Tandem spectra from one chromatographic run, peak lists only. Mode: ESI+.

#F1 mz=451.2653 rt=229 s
451.265 100
449.249 68
449.216 44
335.190 38
251.128 30
245.128 24
177.094 23
261.149 23
163.051 23
395.221 21
165.102 21
263.039 21
290.187 21
111.085 20
322.029 20
312.164 19
303.086 18
381.241 18
190.109 18
393.223 18
233.113 17
261.178 17
403.115 17
435.383 17
399.198 17
349.133 16
374.131 16
441.760 16

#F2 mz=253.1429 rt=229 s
217.159 100
125.093 44
225.140 42
165.118 40
109.101 35
173.135 33
237.147 33
131.087 30
147.118 30
160.080 30
193.160 30
235.130 30
119.083 29
125.061 29
208.169 29
235.157 29
161.064 27
129.090 26
216.180 25
153.128 24
216.145 24
224.146 24
165.084 23
209.115 23
207.101 22
107.074 21
175.109 16
197.956 14

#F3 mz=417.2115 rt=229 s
383.201 100
401.262 41
330.116 37
207.064 35
397.165 32
217.084 30
191.072 28
167.112 26
399.196 26
135.117 25
179.119 23
190.063 23
401.157 23
108.092 22
223.138 22
196.105 21
99.045 21
309.152 21
220.027 20
274.115 20
205.086 19
235.019 19
242.089 19
319.102 19
330.066 19
337.148 19
401.210 19
123.080 19

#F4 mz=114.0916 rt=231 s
114.091 100
90.457 4

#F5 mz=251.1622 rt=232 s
251.161 100
113.061 16
206.156 15
171.120 14
157.102 14
211.123 13
235.130 13
162.081 9
175.105 9
220.074 8
241.085 8
174.098 7
230.157 7
199.114 6

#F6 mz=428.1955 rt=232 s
153.097 100
426.210 92
428.193 75
123.046 70
399.169 64
95.084 62
235.163 59
386.276 59
275.125 57
107.084 56
83.049 54
171.120 54
352.212 54
234.117 52
279.164 52
223.094 51
227.066 51
242.103 51
296.084 51
316.112 51
420.180 51
151.076 49
169.123 49
199.097 49
209.080 49
243.136 49
382.115 49
387.177 49

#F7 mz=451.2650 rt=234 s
451.265 100
449.255 34
267.158 25
431.232 25
449.219 24
251.157 20
99.045 20
335.184 16
433.257 14
165.131 13
388.111 13
394.228 13
214.118 12
305.121 12
413.226 12
218.149 12
235.104 12
248.131 12
260.146 12
285.107 12
101.099 11
191.107 11
267.130 11
275.148 11
227.078 11
413.161 11
415.250 11
153.101 11

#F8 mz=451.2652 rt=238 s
451.264 100
449.250 68
232.104 20
335.177 20
448.252 20
434.198 18
307.149 18
101.087 17
110.107 17
147.040 16
229.123 16
237.076 16
109.100 15
196.133 15
223.124 15
393.219 15
434.282 15
212.013 15
235.139 14
207.095 14
291.154 14
303.168 14
435.221 14
153.092 13
209.114 13
415.250 13
114.094 13
199.132 13

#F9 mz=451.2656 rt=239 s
451.266 100
449.251 25
393.225 13
449.212 13
336.186 10
391.204 10
335.181 8
171.102 8
209.083 8
333.202 8
151.113 7
209.132 7
268.124 7
407.135 7
125.101 7
134.040 7
303.141 7
435.231 7
299.208 7
193.113 7
251.138 7
294.179 7
341.663 7
347.185 7
375.187 7
401.233 7
436.214 7
180.085 6

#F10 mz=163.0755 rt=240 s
163.075 100
105.033 34

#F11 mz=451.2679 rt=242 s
451.266 100
335.184 40
449.254 31
415.249 16
321.168 15
307.148 15
393.225 13
333.166 13
434.257 11
155.102 11
93.088 10
195.885 10
239.141 10
109.094 9
267.133 9
110.066 9
161.066 9
223.098 9
229.077 9
93.065 9
226.124 9
271.158 9
351.193 9
351.237 9
300.674 9
393.705 9
135.082 8
338.128 8

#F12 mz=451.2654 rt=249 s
451.264 100
449.249 41
207.086 16
433.249 12
359.149 12
211.104 12
256.111 11
333.177 10
183.060 9
247.129 9
175.079 9
295.139 9
449.209 9
433.352 9
191.145 8
221.082 8
288.151 8
241.091 8
273.119 8
107.086 8
138.067 8
185.084 7
289.149 7
289.216 7
261.113 7
393.256 7
181.091 7
183.101 7

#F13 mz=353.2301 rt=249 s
353.229 100
163.051 11
234.193 11
135.084 10
127.037 10
237.149 10
318.176 10
111.081 10
124.113 10
186.071 10
336.218 10
168.107 9
231.174 9
166.083 9
207.097 9
333.224 9
91.055 9
196.122 9
290.206 9
83.100 8
175.150 8
215.144 8
289.034 8
324.233 8
335.208 8
217.120 8
239.122 8
275.190 8

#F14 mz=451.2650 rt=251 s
449.253 100
451.264 69
167.068 30
292.160 27
335.175 26
433.244 24
124.076 21
167.166 21
165.058 20
113.061 19
297.176 19
173.074 19
199.151 19
209.090 19
214.135 19
233.195 18
112.085 17
247.099 17
373.201 17
173.117 16
193.127 16
358.135 16
375.163 16
393.223 16
127.077 16
230.109 16
385.909 16
435.245 16

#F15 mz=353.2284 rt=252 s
353.228 100
209.114 25
231.029 20
305.980 20
103.038 19
195.133 19
184.107 19
238.046 19
165.089 18
219.094 18
207.167 18
246.114 18
337.107 18
114.090 17
131.064 17
183.101 17
295.188 17
95.090 16
263.206 16
336.197 16
176.111 15
299.208 15
148.121 15
167.109 15
217.065 15
143.111 14
199.092 14
95.051 14

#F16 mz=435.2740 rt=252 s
435.272 100
433.257 27
417.255 15
228.108 14
301.669 14
184.134 13
337.158 13
333.213 13
276.123 12
150.098 12
401.225 12
207.101 11
249.135 11
373.184 11
433.162 11
432.677 11
210.124 10
227.098 10
341.225 10
379.232 10
294.145 10
361.224 10
266.167 10
299.129 10
331.148 10
379.201 10
406.187 10
123.049 9

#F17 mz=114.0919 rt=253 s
114.091 100
96.859 8

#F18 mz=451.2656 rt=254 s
449.249 100
451.265 97
433.262 36
435.261 23
190.130 22
258.132 22
449.207 21
240.084 21
293.135 21
392.229 21
234.115 20
236.096 20
165.074 20
271.086 20
397.182 19
415.287 17
180.084 17
197.116 17
321.153 17
125.058 16
187.149 16
249.173 16
291.205 16
111.079 16
201.126 16
311.684 16
393.255 16
249.025 15

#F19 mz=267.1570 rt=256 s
267.155 100
225.110 12
157.078 11
225.149 11
189.132 10
190.133 9
233.195 9
139.071 9
154.082 9
192.112 9
248.177 9
225.182 8
157.098 8
111.117 7
249.150 7
101.057 6
143.106 6
215.159 6
195.113 6
167.107 5

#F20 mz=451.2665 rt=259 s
227.126 100
451.268 70
415.231 53
397.225 42
449.245 38
171.100 33
416.229 33
245.138 32
189.108 24
246.139 20
398.185 19
433.244 17
137.056 16
243.121 16
333.169 15
151.071 15
247.162 15
432.126 15
435.274 15
348.176 14
416.315 14
377.241 13
419.808 13
233.149 13
239.079 13
337.128 13
417.255 13
83.049 12

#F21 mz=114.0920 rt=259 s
114.092 100
96.071 34

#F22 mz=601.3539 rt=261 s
283.170 100
107.049 69
301.161 27
245.066 24
417.185 24
375.276 22
189.126 21
111.102 21
151.118 20
292.123 20
354.222 20
487.272 20
331.137 19
401.236 19
143.097 18
167.071 18
281.196 18
437.132 18
177.065 18
223.104 18
236.087 18
330.232 18
599.270 18
179.071 17
312.191 17
515.261 17
148.085 17
289.186 17

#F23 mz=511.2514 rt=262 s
511.250 100
268.121 37
509.307 36
507.497 35
509.265 35
281.135 29
343.241 29
323.150 27
415.199 26
309.211 25
428.719 24
123.082 24
163.072 24
165.130 24
125.099 23
179.112 22
283.160 22
127.075 22
153.091 22
326.166 22
179.079 21
183.103 21
251.192 21
263.123 21
285.134 21
336.165 21
433.992 21
436.215 21

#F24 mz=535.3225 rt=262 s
535.324 100
533.306 57
177.043 32
309.203 26
345.166 25
519.318 22
125.063 21
221.104 20
197.083 19
533.387 19
167.068 19
206.113 19
251.119 19
279.048 19
391.233 19
149.056 18
335.185 17
515.253 17
207.087 17
225.107 17
245.154 17
516.307 17
161.064 16
165.125 16
199.109 16
267.157 16
515.334 16
179.105 16

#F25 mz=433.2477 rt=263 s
227.123 100
415.229 75
245.141 52
295.187 43
235.090 38
293.162 38
229.166 37
259.145 35
431.218 35
110.130 34
213.113 34
231.125 34
245.193 34
327.083 34
189.107 32
317.098 32
352.193 32
399.273 32
123.117 31
149.107 31
289.176 31
381.279 31
311.105 29
95.086 28
196.105 28
228.146 28
251.170 28
371.262 28

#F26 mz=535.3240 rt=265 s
533.308 100
401.217 71
335.180 50
518.275 47
142.124 37
265.106 37
173.148 35
211.158 35
413.176 35
183.125 34
223.157 34
287.136 34
333.158 34
373.249 34
169.136 33
225.092 33
323.173 33
149.061 32
250.151 32
261.149 32
291.167 32
301.071 32
329.177 32
334.224 32
295.150 30
340.172 30
346.213 30
361.175 30

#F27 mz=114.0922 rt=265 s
114.092 100

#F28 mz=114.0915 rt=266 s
114.091 100
113.799 11
114.378 6

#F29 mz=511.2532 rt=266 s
511.248 100
509.310 39
227.128 36
173.028 29
313.170 29
245.150 27
205.151 27
167.071 25
253.112 25
458.307 25
127.080 24
268.150 24
509.265 24
173.085 23
353.248 23
211.151 22
215.127 22
243.140 22
326.162 22
393.160 22
135.113 22
189.113 22
265.174 22
326.191 22
371.167 22
308.175 21
319.197 21
331.195 21

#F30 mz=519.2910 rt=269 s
519.294 100
517.312 64
133.103 43
501.268 38
189.072 38
205.125 37
483.302 37
165.094 35
97.100 33
263.180 33
262.192 32
100.052 31
201.089 31
231.034 30
409.307 30
503.342 30
209.121 29
159.083 28
213.116 28
235.142 28
321.171 28
307.103 27
336.189 27
346.195 27
359.202 27
403.254 27
437.279 27
457.292 27

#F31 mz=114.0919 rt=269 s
114.092 100
81.929 31

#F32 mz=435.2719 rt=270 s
435.271 100
433.258 20
433.220 13
99.045 12
95.085 9
170.119 8
413.199 8
125.098 7
286.230 7
171.102 7
173.127 7
227.131 7
181.088 7
418.279 7
237.097 6
302.077 6
415.251 6
169.123 6
294.175 6
377.237 6
213.115 6
213.156 6
273.142 6
223.092 6
282.168 6
309.809 6
321.263 6
91.057 5

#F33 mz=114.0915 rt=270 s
114.091 100
113.962 16
114.294 4

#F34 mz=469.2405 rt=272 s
469.238 100
467.225 26
179.107 25
453.272 22
467.269 20
133.101 17
245.122 17
191.098 16
183.099 15
333.246 15
241.150 15
466.250 14
99.045 14
115.088 14
431.183 14
424.208 13
433.257 13
435.278 13
225.167 13
231.134 13
283.163 13
466.268 13
151.110 12
211.129 12
213.055 12
237.171 12
250.110 12
197.099 12

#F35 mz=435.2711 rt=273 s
435.271 100
433.258 9
225.095 8
229.141 7
169.085 6
169.017 6
363.120 6
426.721 6
209.158 6
267.007 6
167.072 6
220.142 6
222.967 6
254.152 6
257.075 6
365.210 6
95.049 5
150.067 5
227.054 5
411.143 5
99.043 5
141.162 5
252.169 5
275.164 5
318.156 5
347.189 5
357.171 5
169.108 5

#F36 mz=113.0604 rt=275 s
113.060 100
109.402 7
93.211 2

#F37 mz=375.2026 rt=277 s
113.060 100
193.105 28
293.217 28
113.044 25
344.050 22
160.085 22
187.155 20
175.096 20
97.093 19
145.064 19
344.164 18
367.199 18
165.102 18
168.076 18
170.099 17
184.070 17
193.126 17
232.178 16
355.198 16
357.235 16
114.063 15
201.095 15
349.241 14
373.208 14
145.100 13
167.102 13
239.062 13
323.224 13

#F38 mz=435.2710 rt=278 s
435.271 100
113.059 16
433.260 15
227.124 15
383.223 13
111.077 11
369.206 10
121.098 10
183.101 10
241.191 10
197.086 10
170.889 9
251.208 9
355.213 9
334.673 9
190.090 9
391.138 9
333.701 9
433.155 9
225.143 8
255.160 8
321.172 8
432.306 8
249.082 8
418.265 8
161.082 8
229.123 8
199.129 7

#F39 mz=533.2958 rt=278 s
531.261 100
419.245 95
531.291 72
235.149 71
125.096 70
428.290 63
184.070 61
369.227 53
241.087 52
223.132 51
515.290 49
127.078 48
349.189 48
266.223 47
101.059 46
206.096 46
335.180 46
363.181 46
416.253 46
369.298 44
373.198 44
114.097 43
247.147 43
330.221 43
440.200 43
205.157 42
223.101 42
499.718 42

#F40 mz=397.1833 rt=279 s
397.186 100
259.197 20
211.130 20
93.070 19
203.122 19
125.101 17
223.136 17
320.066 16
355.205 16
359.259 16
148.124 16
352.198 16
95.087 15
111.079 15
165.133 15
191.145 15
249.149 15
377.279 15
153.090 15
221.154 15
226.160 15
351.182 15
360.256 15
159.083 14
100.048 14
135.073 14
143.114 14
155.110 14

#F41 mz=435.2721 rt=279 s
435.271 100
433.251 14
347.191 8
220.101 8
166.091 7
249.082 7
261.146 7
247.156 6
386.101 6
399.239 6
419.116 6
229.129 6
433.214 6
137.063 6
400.237 6
401.293 6
418.252 6
373.284 6
155.090 5
251.164 5
320.187 5
325.091 5
399.298 5
417.295 5
225.116 5
277.186 5
359.157 5
132.055 5

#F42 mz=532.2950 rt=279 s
517.314 100
419.245 92
335.178 72
477.315 68
220.154 63
530.337 57
529.346 56
315.181 54
357.197 53
491.241 51
224.101 49
187.070 47
222.117 47
475.265 46
115.056 44
207.115 44
253.155 44
354.166 44
121.104 43
263.084 43
347.173 43
355.096 43
151.096 42
255.175 42
375.222 42
175.114 40
249.125 40
309.022 40

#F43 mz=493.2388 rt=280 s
493.241 100
249.112 37
491.257 36
305.136 34
171.102 17
211.179 15
303.217 15
454.342 15
477.349 15
279.159 14
293.137 14
153.090 14
171.084 14
439.172 14
303.164 13
321.140 13
415.223 13
243.158 13
261.159 13
268.135 13
473.253 13
491.296 13
137.056 13
253.138 13
292.166 13
300.194 13
151.108 12
228.096 12

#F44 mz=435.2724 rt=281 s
435.270 100
433.215 24
417.255 19
245.159 18
418.211 18
135.123 16
292.161 16
433.258 16
211.135 15
251.173 15
265.071 15
381.271 15
249.142 14
386.320 14
237.159 14
189.097 13
297.141 13
415.266 13
415.182 13
143.103 13
183.098 13
309.225 13
166.091 12
231.141 12
275.158 12
299.697 12
155.102 12
227.056 12

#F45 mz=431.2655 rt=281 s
227.125 100
243.118 70
189.110 59
361.156 52
287.158 48
224.122 47
429.190 47
245.208 45
395.279 45
243.170 44
312.191 44
143.103 41
97.091 38
107.084 37
251.126 37
125.094 36
193.080 36
216.118 36
296.239 36
277.215 35
101.063 34
151.007 34
251.094 34
253.165 34
387.111 34
212.149 33
293.176 33
411.268 33

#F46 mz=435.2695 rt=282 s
435.271 100
433.252 57
399.232 44
163.110 26
198.152 25
217.149 25
154.060 24
247.145 24
351.189 24
100.048 24
245.124 23
189.138 22
235.094 22
175.115 21
297.172 21
343.662 21
383.105 21
167.068 20
415.244 20
227.124 20
244.166 20
261.178 20
319.219 20
263.123 19
319.183 19
366.177 19
375.187 19
417.267 19

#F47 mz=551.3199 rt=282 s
551.316 100
343.149 52
549.294 48
371.228 46
217.144 40
166.079 37
348.972 37
111.081 35
179.071 35
323.195 34
189.102 32
421.244 32
497.232 32
127.109 30
263.100 30
548.350 30
91.048 29
250.149 29
335.184 29
407.196 29
505.261 29
106.077 29
181.062 29
195.103 29
219.083 29
253.128 29
317.158 29
395.185 29

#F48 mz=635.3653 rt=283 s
633.364 100
635.373 48
309.166 33
460.262 33
632.362 33
206.093 31
419.251 31
380.304 30
389.203 30
172.102 29
476.271 29
349.198 28
458.260 28
474.254 28
603.360 28
535.293 27
615.434 27
207.135 27
343.234 27
363.173 27
483.324 27
601.319 27
125.099 26
228.939 26
253.155 26
435.246 26
475.249 26
155.087 25

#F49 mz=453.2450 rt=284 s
453.249 100
451.273 42
277.140 16
391.254 15
407.218 14
81.076 13
193.163 13
245.050 13
305.145 12
351.212 12
221.119 12
435.275 12
451.351 11
123.104 11
234.111 11
295.085 11
409.191 11
419.234 11
267.173 11
379.237 11
437.171 11
95.086 10
158.100 10
177.093 10
235.127 10
277.180 10
303.189 10
175.069 10

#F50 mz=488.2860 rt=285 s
227.125 100
453.245 71
454.260 40
453.341 36
486.218 33
282.125 32
488.287 30
83.047 29
125.091 29
291.195 28
123.120 28
145.100 28
161.114 28
245.144 28
147.042 27
300.159 27
341.189 27
173.138 26
289.214 26
315.136 26
374.104 26
454.342 26
238.123 25
301.213 25
413.346 25
137.131 24
195.083 24
405.256 24

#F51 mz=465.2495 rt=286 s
463.191 100
445.253 81
280.171 70
193.119 68
189.113 66
176.069 63
287.097 63
238.070 59
289.128 59
385.197 59
419.237 59
171.102 56
225.080 56
333.136 54
411.243 54
309.157 53
311.220 53
463.268 53
215.051 51
426.202 51
187.111 49
307.057 49
313.145 49
358.270 49
167.109 47
179.105 47
207.092 47
265.145 47

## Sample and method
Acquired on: maXis
Sample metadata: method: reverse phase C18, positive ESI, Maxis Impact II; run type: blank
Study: Lululemon clothes study
Accession: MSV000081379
